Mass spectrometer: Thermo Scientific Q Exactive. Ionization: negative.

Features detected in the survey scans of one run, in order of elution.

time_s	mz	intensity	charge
374	328.984	2.7e5	-
374	649.009	2.5e5	-
374	117.976	1.8e5	-
374	533.991	1.8e5	-
374	171.027	1.5e5	-
375	567.006	2.8e5	-
375	428.022	2.4e5	-
375	697.998	2.1e5	-
375	119.077	2.1e5	-
375	386.777	1.9e5	-
375	140.009	1.9e5	-
375	768.521	2.2e5	-
375	203.032	1.0e5	-
377	973.026	2.4e5	-
377	658.000	1.1e5	-
377	881.049	2.7e5	-
377	550.615	2.5e5	-
378	740.002	2.3e5	-
378	113.993	2.2e5	-
378	691.186	2.2e5	-
378	140.009	1.1e5	-
378	97.146	6.7e4	-
378	551.448	2.3e5	-
378	82.002	1.5e5	-
378	72.072	7.9e4	-
378	72.436	7.1e4	-
378	82.030	6.1e4	-
379	932.527	2.2e5	-
379	636.043	9.9e4	-
380	633.537	2.7e5	-
380	550.618	1.6e5	-
381	973.528	1.0e5	-
381	727.520	2.8e5	-
382	891.525	2.5e5	-
382	604.516	1.8e5	-
382	97.026	1.1e5	-
382	157.012	1.9e5	-
382	986.011	1.1e5	-
382	305.077	8.0e4	-
382	619.019	7.9e4	-
